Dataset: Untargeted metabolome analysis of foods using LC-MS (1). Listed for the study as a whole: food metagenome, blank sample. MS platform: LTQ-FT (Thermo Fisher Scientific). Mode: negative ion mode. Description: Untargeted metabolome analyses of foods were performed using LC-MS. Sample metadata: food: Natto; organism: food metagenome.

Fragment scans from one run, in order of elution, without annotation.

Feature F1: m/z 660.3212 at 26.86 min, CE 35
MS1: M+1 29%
peakList <- data.frame(productMz = c(641.669, 642.367),
  I = c(122, 999))

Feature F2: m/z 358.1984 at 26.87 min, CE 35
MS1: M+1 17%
peakList <- data.frame(productMz = c(128.028, 130.066, 146.082, 209.127, 211.223, 229.209, 242.188, 243.225, 257.212, 314.168, 339.264, 340.233),
  I = c(532, 80, 33, 335, 49, 999, 129, 91, 54, 700, 51, 81))

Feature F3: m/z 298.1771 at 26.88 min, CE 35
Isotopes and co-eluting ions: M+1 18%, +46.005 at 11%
peakList <- data.frame(productMz = c(87.943, 129.993, 141.134, 185.094, 209.117, 210.110, 223.092, 226.162, 236.249, 241.228, 254.275, 280.156, 281.094),
  I = c(648, 46, 31, 999, 88, 66, 129, 44, 41, 31, 290, 158, 42))

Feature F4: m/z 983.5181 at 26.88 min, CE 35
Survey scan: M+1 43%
peakList <- data.frame(productMz = c(495.300, 530.505, 947.394, 964.612, 965.521),
  I = c(141, 31, 63, 180, 999))

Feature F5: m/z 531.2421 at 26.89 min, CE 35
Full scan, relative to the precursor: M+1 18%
peakList <- data.frame(productMz = c(487.510, 501.507, 512.721, 513.371),
  I = c(43, 45, 87, 999))

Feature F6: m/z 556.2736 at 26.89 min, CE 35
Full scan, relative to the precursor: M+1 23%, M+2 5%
peakList <- data.frame(productMz = c(225.096, 242.052, 283.206, 295.314, 313.227, 367.332, 410.293, 427.472, 511.339, 512.375, 526.404, 537.349, 538.372, 539.375),
  I = c(65, 48, 101, 87, 999, 56, 675, 53, 150, 110, 96, 197, 440, 600))

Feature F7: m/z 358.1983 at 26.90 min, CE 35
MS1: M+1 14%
peakList <- data.frame(productMz = c(127.933, 130.037, 146.036, 209.119, 211.153, 229.211, 242.139, 243.296, 257.315, 314.212, 339.254, 340.304),
  I = c(471, 72, 35, 367, 56, 999, 119, 126, 45, 635, 43, 66))

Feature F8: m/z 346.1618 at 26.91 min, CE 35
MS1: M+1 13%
peakList <- data.frame(productMz = c(127.992, 147.981, 184.951, 214.998, 223.040, 241.176, 298.179, 301.217, 302.176, 310.142, 328.139),
  I = c(204, 68, 40, 201, 56, 67, 152, 74, 479, 123, 999))

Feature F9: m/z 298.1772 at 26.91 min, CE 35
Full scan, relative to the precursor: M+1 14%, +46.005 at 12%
peakList <- data.frame(productMz = c(87.916, 130.128, 141.101, 183.122, 185.018, 209.125, 210.135, 223.191, 226.155, 254.182, 267.158, 268.189, 280.141, 281.193),
  I = c(783, 62, 55, 37, 999, 171, 51, 75, 52, 145, 45, 43, 283, 52))

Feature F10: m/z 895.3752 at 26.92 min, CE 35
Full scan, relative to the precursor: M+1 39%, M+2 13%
peakList <- data.frame(productMz = c(356.303, 459.308, 484.278, 514.325, 551.640, 595.380, 692.414, 748.376, 766.463, 847.508, 865.460, 876.349, 877.411, 878.356),
  I = c(142, 83, 62, 73, 55, 73, 61, 89, 999, 55, 215, 47, 713, 175))

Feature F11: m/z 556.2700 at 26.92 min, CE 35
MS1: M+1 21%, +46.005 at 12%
peakList <- data.frame(productMz = c(224.988, 265.126, 283.236, 295.153, 313.270, 410.223, 427.344, 440.364, 511.286, 512.376, 526.336, 537.290, 538.316, 539.324),
  I = c(85, 46, 139, 81, 999, 769, 76, 52, 103, 86, 127, 202, 426, 666))

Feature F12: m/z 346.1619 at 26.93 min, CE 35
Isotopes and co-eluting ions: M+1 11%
peakList <- data.frame(productMz = c(127.967, 148.018, 185.086, 215.002, 223.176, 241.131, 298.204, 302.251, 310.202, 328.204),
  I = c(185, 104, 34, 209, 64, 62, 189, 502, 120, 999))

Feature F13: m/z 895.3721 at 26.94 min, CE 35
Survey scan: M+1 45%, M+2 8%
peakList <- data.frame(productMz = c(356.294, 459.192, 484.323, 514.308, 595.438, 651.335, 736.467, 748.346, 766.389, 847.535, 865.539, 876.339, 877.436, 878.388),
  I = c(88, 67, 43, 90, 76, 62, 44, 77, 999, 45, 199, 82, 624, 151))

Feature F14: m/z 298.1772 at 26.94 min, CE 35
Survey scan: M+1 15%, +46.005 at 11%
peakList <- data.frame(productMz = c(87.897, 130.107, 141.080, 183.136, 185.055, 209.233, 210.065, 223.101, 226.217, 254.179, 262.274, 268.196, 280.260, 281.161),
  I = c(803, 39, 30, 31, 999, 142, 82, 90, 40, 140, 37, 48, 211, 48))

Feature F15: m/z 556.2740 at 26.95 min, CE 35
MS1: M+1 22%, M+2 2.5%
peakList <- data.frame(productMz = c(225.091, 283.221, 295.263, 313.199, 356.335, 367.302, 410.242, 427.397, 511.385, 512.362, 526.417, 537.372, 538.336, 539.346),
  I = c(63, 101, 71, 999, 49, 62, 665, 45, 90, 84, 97, 128, 360, 623))

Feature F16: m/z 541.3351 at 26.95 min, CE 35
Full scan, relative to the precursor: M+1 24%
peakList <- data.frame(productMz = c(497.401, 523.465),
  I = c(999, 42))

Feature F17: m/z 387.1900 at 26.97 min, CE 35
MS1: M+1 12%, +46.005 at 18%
peakList <- data.frame(productMz = c(127.881, 237.982, 241.098, 256.206, 343.304, 344.384, 357.334, 369.197, 370.305),
  I = c(45, 57, 125, 123, 103, 58, 43, 999, 41))

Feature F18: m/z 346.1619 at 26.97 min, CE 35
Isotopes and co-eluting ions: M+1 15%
peakList <- data.frame(productMz = c(127.933, 148.050, 185.065, 215.057, 223.097, 241.101, 298.214, 301.290, 302.163, 310.251, 328.166),
  I = c(161, 102, 33, 225, 33, 59, 223, 80, 611, 117, 999))

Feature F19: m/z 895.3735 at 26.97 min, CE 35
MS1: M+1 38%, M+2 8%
peakList <- data.frame(productMz = c(356.294, 459.240, 484.261, 514.278, 595.456, 651.411, 692.328, 736.411, 748.402, 766.373, 865.480, 876.562, 877.427, 878.442),
  I = c(114, 52, 55, 86, 52, 61, 42, 60, 70, 999, 186, 80, 565, 203))

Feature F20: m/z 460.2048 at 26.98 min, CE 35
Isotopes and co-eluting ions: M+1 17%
peakList <- data.frame(productMz = c(412.295, 415.293, 416.393, 425.410, 441.275, 442.282),
  I = c(42, 149, 47, 32, 99, 999))

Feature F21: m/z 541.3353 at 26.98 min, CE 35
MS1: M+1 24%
peakList <- data.frame(productMz = c(497.400, 523.361),
  I = c(999, 50))

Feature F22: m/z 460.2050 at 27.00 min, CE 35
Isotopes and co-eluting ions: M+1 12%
peakList <- data.frame(productMz = c(358.264, 412.340, 415.278, 416.274, 429.241, 430.394, 441.441, 442.217),
  I = c(37, 43, 301, 72, 43, 38, 205, 999))

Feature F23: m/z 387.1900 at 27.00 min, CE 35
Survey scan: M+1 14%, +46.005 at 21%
peakList <- data.frame(productMz = c(128.031, 238.137, 241.129, 256.251, 343.284, 344.365, 357.169, 369.236, 370.246),
  I = c(45, 48, 112, 133, 88, 73, 44, 999, 41))

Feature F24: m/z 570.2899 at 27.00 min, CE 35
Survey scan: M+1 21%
peakList <- data.frame(productMz = c(394.351, 454.392, 522.337, 540.343, 551.402, 552.332),
  I = c(85, 32, 160, 999, 65, 155))

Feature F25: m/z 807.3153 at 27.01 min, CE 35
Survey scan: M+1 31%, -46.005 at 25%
peakList <- data.frame(productMz = c(428.379, 660.350, 678.477, 745.424, 789.351),
  I = c(31, 122, 81, 30, 999))

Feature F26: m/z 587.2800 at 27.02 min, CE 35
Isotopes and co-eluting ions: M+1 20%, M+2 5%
peakList <- data.frame(productMz = c(456.333, 542.388, 543.494, 552.452, 568.618, 569.384, 570.310),
  I = c(80, 52, 52, 79, 163, 999, 38))

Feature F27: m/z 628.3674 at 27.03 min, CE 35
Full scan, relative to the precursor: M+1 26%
peakList <- data.frame(productMz = c(598.427, 610.476),
  I = c(999, 99))

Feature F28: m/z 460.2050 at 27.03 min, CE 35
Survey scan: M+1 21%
peakList <- data.frame(productMz = c(344.243, 355.281, 358.364, 397.346, 398.332, 412.239, 415.298, 416.376, 424.230, 425.307, 429.371, 430.284, 441.270, 442.330),
  I = c(63, 45, 81, 98, 62, 76, 680, 85, 47, 58, 98, 60, 257, 999))

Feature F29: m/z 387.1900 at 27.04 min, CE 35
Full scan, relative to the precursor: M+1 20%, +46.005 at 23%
peakList <- data.frame(productMz = c(127.926, 238.107, 241.195, 253.153, 256.136, 343.248, 344.366, 357.310, 369.241, 370.389),
  I = c(52, 77, 120, 34, 147, 94, 66, 52, 999, 62))

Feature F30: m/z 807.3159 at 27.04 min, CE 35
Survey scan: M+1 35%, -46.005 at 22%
peakList <- data.frame(productMz = c(428.329, 508.208, 660.309, 678.330, 745.432, 788.785, 789.400),
  I = c(52, 33, 113, 102, 30, 277, 999))

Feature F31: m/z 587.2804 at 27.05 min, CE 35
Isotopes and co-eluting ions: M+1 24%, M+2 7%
peakList <- data.frame(productMz = c(456.240, 542.284, 543.365, 552.326, 568.610, 569.382, 570.336),
  I = c(84, 40, 39, 102, 130, 999, 36))

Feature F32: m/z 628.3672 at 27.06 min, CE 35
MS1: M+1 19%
peakList <- data.frame(productMz = c(598.429, 610.397),
  I = c(999, 80))

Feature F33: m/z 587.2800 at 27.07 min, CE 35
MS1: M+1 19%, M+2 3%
peakList <- data.frame(productMz = c(456.351, 542.405, 543.386, 552.383, 568.435, 569.352, 570.376),
  I = c(79, 36, 42, 80, 109, 999, 40))

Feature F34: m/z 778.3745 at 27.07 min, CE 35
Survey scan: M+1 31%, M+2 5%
peakList <- data.frame(productMz = c(585.448, 628.393, 629.367, 646.746, 647.413, 660.406, 673.485, 690.426, 691.413, 704.462, 716.437, 734.386, 748.378, 760.465),
  I = c(213, 38, 126, 37, 103, 54, 49, 125, 177, 170, 61, 999, 211, 219))

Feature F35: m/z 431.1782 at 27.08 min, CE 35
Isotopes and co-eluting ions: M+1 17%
peakList <- data.frame(productMz = c(282.164, 300.060, 302.289, 315.181, 343.258, 368.314, 369.315, 386.298, 387.333, 395.256, 400.262, 401.280, 412.398, 413.341),
  I = c(60, 100, 75, 34, 224, 81, 44, 95, 79, 106, 400, 98, 317, 999))

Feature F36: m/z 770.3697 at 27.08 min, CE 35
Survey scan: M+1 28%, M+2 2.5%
peakList <- data.frame(productMz = c(257.101, 452.407, 494.411, 512.431, 528.312, 623.393, 641.462, 728.538, 752.399, 753.383),
  I = c(44, 295, 160, 92, 57, 101, 472, 40, 999, 32))

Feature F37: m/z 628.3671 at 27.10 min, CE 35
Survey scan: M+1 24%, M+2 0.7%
peakList <- data.frame(productMz = c(598.437, 610.410),
  I = c(999, 76))

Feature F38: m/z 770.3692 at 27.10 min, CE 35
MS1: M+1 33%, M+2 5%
peakList <- data.frame(productMz = c(257.152, 452.390, 494.306, 512.387, 528.372, 623.357, 641.413, 728.514, 751.500, 752.437, 753.493),
  I = c(33, 298, 165, 100, 39, 78, 445, 49, 192, 999, 44))

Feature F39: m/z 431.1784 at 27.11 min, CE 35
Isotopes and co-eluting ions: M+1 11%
peakList <- data.frame(productMz = c(300.090, 302.292, 315.324, 343.245, 344.237, 368.271, 369.313, 386.263, 387.326, 395.131, 400.265, 401.313, 412.242, 413.260),
  I = c(70, 134, 64, 401, 64, 136, 61, 220, 119, 111, 826, 153, 445, 999))

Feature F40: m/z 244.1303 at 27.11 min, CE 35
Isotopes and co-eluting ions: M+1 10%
peakList <- data.frame(productMz = c(112.907, 130.015, 210.003, 227.099),
  I = c(261, 531, 128, 999))

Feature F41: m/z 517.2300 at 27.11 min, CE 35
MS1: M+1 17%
peakList <- data.frame(productMz = c(271.125, 368.130, 386.241, 469.314, 481.322, 482.383, 499.239, 500.326),
  I = c(46, 82, 75, 62, 30, 31, 999, 58))

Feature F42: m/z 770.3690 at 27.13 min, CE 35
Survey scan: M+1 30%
peakList <- data.frame(productMz = c(257.145, 452.406, 494.320, 512.444, 528.280, 623.413, 641.423, 710.575, 728.427, 751.364, 752.425, 753.466),
  I = c(36, 312, 190, 96, 34, 100, 420, 30, 48, 172, 999, 48))

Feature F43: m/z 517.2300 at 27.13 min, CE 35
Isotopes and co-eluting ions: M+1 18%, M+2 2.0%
peakList <- data.frame(productMz = c(271.109, 368.226, 386.315, 469.372, 487.275, 499.278, 500.217),
  I = c(53, 82, 76, 55, 33, 999, 55))

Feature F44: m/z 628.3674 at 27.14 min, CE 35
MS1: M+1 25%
peakList <- data.frame(productMz = c(598.433, 599.435, 610.383, 611.405),
  I = c(999, 315, 60, 31))

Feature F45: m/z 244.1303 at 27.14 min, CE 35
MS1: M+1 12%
peakList <- data.frame(productMz = c(113.009, 130.006, 200.144, 210.058, 225.989, 227.045),
  I = c(255, 539, 35, 135, 37, 999))

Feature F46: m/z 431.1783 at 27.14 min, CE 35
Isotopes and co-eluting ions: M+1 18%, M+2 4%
peakList <- data.frame(productMz = c(282.197, 300.181, 302.317, 343.237, 344.323, 368.275, 369.237, 386.279, 387.360, 395.187, 400.286, 401.266, 412.268, 413.220),
  I = c(37, 95, 65, 196, 40, 72, 46, 132, 106, 108, 449, 106, 242, 999))

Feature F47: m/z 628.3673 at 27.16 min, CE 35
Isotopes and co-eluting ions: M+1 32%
peakList <- data.frame(productMz = c(598.458, 599.444, 610.471),
  I = c(999, 328, 67))

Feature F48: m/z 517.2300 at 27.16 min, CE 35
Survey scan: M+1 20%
peakList <- data.frame(productMz = c(271.129, 368.179, 386.251, 469.286, 499.272, 500.336),
  I = c(52, 81, 85, 67, 999, 61))

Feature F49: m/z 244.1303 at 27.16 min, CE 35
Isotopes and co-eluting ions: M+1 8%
peakList <- data.frame(productMz = c(112.983, 130.016, 210.098, 227.037),
  I = c(222, 512, 128, 999))

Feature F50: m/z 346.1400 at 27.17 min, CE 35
peakList <- data.frame(productMz = c(127.988, 148.039, 214.986, 223.084, 241.218, 245.219, 298.224, 302.095, 310.234, 328.239),
  I = c(110, 154, 163, 49, 40, 30, 130, 999, 85, 753))

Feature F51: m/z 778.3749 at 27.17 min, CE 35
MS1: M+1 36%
peakList <- data.frame(productMz = c(585.438, 628.478, 629.463, 647.484, 660.430, 673.472, 690.408, 691.474, 704.358, 716.416, 734.422, 747.945, 748.552, 760.309),
  I = c(263, 52, 119, 104, 31, 73, 120, 183, 178, 51, 999, 51, 168, 262))

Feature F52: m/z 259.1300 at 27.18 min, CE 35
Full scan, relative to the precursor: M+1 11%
peakList <- data.frame(productMz = c(127.959, 130.017, 197.136, 241.108),
  I = c(64, 168, 32, 999))

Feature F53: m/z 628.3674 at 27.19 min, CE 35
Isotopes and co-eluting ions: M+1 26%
peakList <- data.frame(productMz = c(598.467, 599.446, 610.402, 611.396),
  I = c(999, 338, 55, 32))

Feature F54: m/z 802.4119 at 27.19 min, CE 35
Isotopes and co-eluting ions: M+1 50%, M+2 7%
peakList <- data.frame(productMz = c(521.271, 784.385),
  I = c(94, 999))

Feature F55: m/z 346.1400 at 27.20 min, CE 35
peakList <- data.frame(productMz = c(128.044, 148.037, 215.138, 223.113, 241.222, 298.237, 301.331, 302.233, 310.280, 328.223),
  I = c(135, 115, 154, 33, 31, 160, 64, 999, 98, 645))

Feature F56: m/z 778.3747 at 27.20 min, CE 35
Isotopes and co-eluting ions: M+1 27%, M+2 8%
peakList <- data.frame(productMz = c(585.313, 629.391, 647.516, 660.466, 673.415, 690.386, 691.406, 704.426, 716.444, 734.400, 748.464, 760.428),
  I = c(201, 154, 88, 45, 80, 97, 177, 191, 40, 999, 210, 200))

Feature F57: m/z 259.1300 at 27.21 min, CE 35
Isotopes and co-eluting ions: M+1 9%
peakList <- data.frame(productMz = c(127.968, 130.034, 241.107),
  I = c(75, 145, 999))

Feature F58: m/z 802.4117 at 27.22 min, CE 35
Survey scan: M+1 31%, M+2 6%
peakList <- data.frame(productMz = c(521.364, 784.357),
  I = c(92, 999))

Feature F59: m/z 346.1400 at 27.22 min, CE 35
peakList <- data.frame(productMz = c(128.011, 148.017, 215.099, 223.140, 241.216, 298.197, 302.220, 310.219, 328.172),
  I = c(165, 136, 166, 40, 65, 142, 999, 90, 745))

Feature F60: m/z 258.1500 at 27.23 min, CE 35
peakList <- data.frame(productMz = c(127.106, 130.077, 196.184, 197.203, 214.255, 240.292, 241.186),
  I = c(34, 999, 133, 224, 56, 46, 358))

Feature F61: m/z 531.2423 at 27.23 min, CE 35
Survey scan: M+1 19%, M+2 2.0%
peakList <- data.frame(productMz = c(487.330, 500.375, 512.591, 513.308),
  I = c(37, 30, 128, 999))

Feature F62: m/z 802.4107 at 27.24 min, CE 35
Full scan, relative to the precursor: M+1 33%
peakList <- data.frame(productMz = c(521.379, 784.364),
  I = c(99, 999))

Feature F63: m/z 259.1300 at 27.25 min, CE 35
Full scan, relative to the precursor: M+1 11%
peakList <- data.frame(productMz = c(127.956, 130.005, 197.211, 241.112),
  I = c(62, 242, 41, 999))

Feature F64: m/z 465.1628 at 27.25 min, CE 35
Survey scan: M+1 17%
peakList <- data.frame(productMz = c(336.223, 447.255),
  I = c(51, 999))

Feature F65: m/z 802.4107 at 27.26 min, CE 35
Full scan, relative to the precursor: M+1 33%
peakList <- data.frame(productMz = c(521.329, 522.411, 784.468, 785.426),
  I = c(90, 44, 999, 642))

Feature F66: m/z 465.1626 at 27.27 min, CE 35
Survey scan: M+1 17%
peakList <- data.frame(productMz = c(336.199, 447.202),
  I = c(56, 999))

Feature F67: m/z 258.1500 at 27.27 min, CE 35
peakList <- data.frame(productMz = c(126.988, 129.961, 196.105, 197.098, 214.216, 241.166),
  I = c(37, 999, 116, 281, 59, 391))

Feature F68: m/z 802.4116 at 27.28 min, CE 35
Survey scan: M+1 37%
peakList <- data.frame(productMz = c(521.329, 522.357, 784.437, 785.416),
  I = c(91, 42, 999, 735))

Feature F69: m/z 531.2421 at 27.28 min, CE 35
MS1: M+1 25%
peakList <- data.frame(productMz = c(512.544, 513.297),
  I = c(124, 999))

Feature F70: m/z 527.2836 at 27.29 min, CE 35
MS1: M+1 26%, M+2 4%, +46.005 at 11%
peakList <- data.frame(productMz = c(285.193, 329.186, 426.301, 483.327, 509.307),
  I = c(69, 31, 152, 999, 44))

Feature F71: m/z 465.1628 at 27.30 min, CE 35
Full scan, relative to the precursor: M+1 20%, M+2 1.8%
peakList <- data.frame(productMz = c(318.233, 336.275, 447.209),
  I = c(33, 42, 999))

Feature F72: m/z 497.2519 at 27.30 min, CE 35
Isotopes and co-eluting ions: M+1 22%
peakList <- data.frame(productMz = c(189.157, 207.173, 215.106, 233.180, 245.158, 251.130, 262.202, 263.230, 356.360, 399.347, 435.347, 453.379, 461.394, 479.297),
  I = c(127, 210, 122, 127, 72, 948, 83, 178, 61, 50, 180, 64, 180, 999))

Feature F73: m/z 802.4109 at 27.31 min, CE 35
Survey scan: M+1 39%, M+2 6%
peakList <- data.frame(productMz = c(521.347, 522.325, 784.412, 785.410),
  I = c(104, 41, 999, 750))

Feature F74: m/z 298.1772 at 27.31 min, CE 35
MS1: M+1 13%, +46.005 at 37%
peakList <- data.frame(productMz = c(87.965, 130.101, 183.127, 185.053, 210.068, 223.103, 254.240, 268.156, 280.247),
  I = c(713, 49, 45, 999, 86, 59, 107, 31, 176))

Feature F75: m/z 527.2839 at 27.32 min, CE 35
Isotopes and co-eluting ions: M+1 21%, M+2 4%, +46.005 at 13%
peakList <- data.frame(productMz = c(285.151, 329.212, 426.377, 483.336, 509.305),
  I = c(70, 33, 130, 999, 57))

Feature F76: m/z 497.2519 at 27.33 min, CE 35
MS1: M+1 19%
peakList <- data.frame(productMz = c(189.107, 207.114, 215.063, 233.147, 245.144, 251.122, 262.179, 263.157, 288.267, 356.301, 435.433, 453.302, 461.361, 479.313),
  I = c(120, 223, 149, 57, 55, 911, 61, 171, 49, 49, 198, 70, 127, 999))

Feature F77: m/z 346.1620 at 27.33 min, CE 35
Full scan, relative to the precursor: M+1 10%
peakList <- data.frame(productMz = c(128.064, 147.995, 185.142, 215.140, 223.162, 241.171, 298.187, 301.302, 302.241, 310.258, 328.140),
  I = c(172, 125, 36, 236, 52, 69, 174, 55, 957, 114, 999))

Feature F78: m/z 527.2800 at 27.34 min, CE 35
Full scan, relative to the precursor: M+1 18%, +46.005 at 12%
peakList <- data.frame(productMz = c(285.176, 329.231, 426.311, 483.350, 509.334),
  I = c(80, 33, 154, 999, 78))

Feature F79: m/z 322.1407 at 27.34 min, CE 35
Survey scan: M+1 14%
peakList <- data.frame(productMz = c(217.091, 235.121, 260.223, 278.112, 292.167, 304.237),
  I = c(33, 435, 44, 46, 999, 43))

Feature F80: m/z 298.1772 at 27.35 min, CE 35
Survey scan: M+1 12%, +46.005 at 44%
peakList <- data.frame(productMz = c(87.988, 167.059, 183.147, 185.091, 209.161, 210.167, 223.157, 254.169, 280.250, 281.231),
  I = c(796, 56, 33, 999, 100, 75, 82, 165, 161, 40))

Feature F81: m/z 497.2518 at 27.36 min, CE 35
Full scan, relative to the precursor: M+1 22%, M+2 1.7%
peakList <- data.frame(productMz = c(189.110, 207.144, 215.144, 233.176, 245.189, 251.134, 262.267, 263.212, 288.256, 356.198, 399.256, 435.427, 461.375, 479.371),
  I = c(112, 160, 79, 99, 30, 886, 64, 167, 41, 67, 37, 177, 149, 999))

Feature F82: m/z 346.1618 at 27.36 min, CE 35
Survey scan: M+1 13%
peakList <- data.frame(productMz = c(104.032, 128.040, 148.036, 184.999, 215.012, 223.134, 229.218, 230.286, 241.111, 298.224, 302.176, 310.130, 328.137),
  I = c(32, 194, 149, 36, 224, 51, 37, 32, 84, 195, 904, 110, 999))

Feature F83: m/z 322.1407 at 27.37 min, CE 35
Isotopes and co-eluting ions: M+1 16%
peakList <- data.frame(productMz = c(103.919, 235.096, 260.256, 278.177, 292.258, 304.116),
  I = c(34, 468, 53, 46, 999, 40))

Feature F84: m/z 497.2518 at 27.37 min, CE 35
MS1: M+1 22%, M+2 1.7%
peakList <- data.frame(productMz = c(189.160, 207.149, 215.143, 233.154, 251.135, 252.157, 262.298, 263.186, 435.376, 436.451, 453.340, 461.320, 479.304, 480.309),
  I = c(126, 196, 122, 117, 999, 138, 62, 177, 187, 62, 59, 138, 933, 338))

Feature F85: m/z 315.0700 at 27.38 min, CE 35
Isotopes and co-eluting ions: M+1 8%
peakList <- data.frame(productMz = c(107.891, 109.034, 134.963, 151.972, 152.928, 162.949, 164.980, 166.162, 195.056, 225.118, 270.236, 271.211, 297.204, 298.306),
  I = c(59, 56, 65, 351, 999, 86, 127, 67, 61, 98, 74, 59, 63, 75))

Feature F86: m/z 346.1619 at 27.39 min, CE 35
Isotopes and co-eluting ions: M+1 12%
peakList <- data.frame(productMz = c(128.013, 148.069, 185.083, 215.138, 223.123, 241.070, 298.161, 302.253, 310.140, 328.147),
  I = c(215, 112, 46, 216, 53, 60, 232, 749, 139, 999))

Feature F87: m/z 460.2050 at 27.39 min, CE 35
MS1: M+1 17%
peakList <- data.frame(productMz = c(229.136, 344.316, 358.222, 397.340, 415.282, 441.274, 442.259),
  I = c(45, 37, 61, 58, 165, 138, 999))

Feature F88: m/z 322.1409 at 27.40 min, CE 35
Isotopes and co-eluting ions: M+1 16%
peakList <- data.frame(productMz = c(103.997, 235.135, 260.084, 278.139, 292.214, 304.203),
  I = c(35, 397, 53, 38, 999, 39))

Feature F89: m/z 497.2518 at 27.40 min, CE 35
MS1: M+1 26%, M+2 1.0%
peakList <- data.frame(productMz = c(189.085, 207.149, 215.138, 233.169, 251.163, 252.169, 262.179, 263.140, 435.358, 436.445, 453.342, 461.366, 479.321, 480.301),
  I = c(121, 197, 111, 105, 999, 128, 70, 169, 160, 61, 61, 127, 926, 286))

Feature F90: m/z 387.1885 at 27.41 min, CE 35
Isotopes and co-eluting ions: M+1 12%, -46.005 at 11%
peakList <- data.frame(productMz = c(127.996, 145.043, 238.097, 241.196, 256.171, 342.193, 343.242, 357.324, 369.183),
  I = c(85, 46, 61, 186, 244, 39, 206, 91, 999))

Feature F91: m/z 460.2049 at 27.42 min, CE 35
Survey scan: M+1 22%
peakList <- data.frame(productMz = c(185.140, 229.166, 344.271, 358.335, 397.306, 412.318, 415.337, 416.333, 429.399, 430.336, 441.233, 442.252),
  I = c(32, 56, 51, 81, 100, 41, 230, 65, 40, 34, 203, 999))
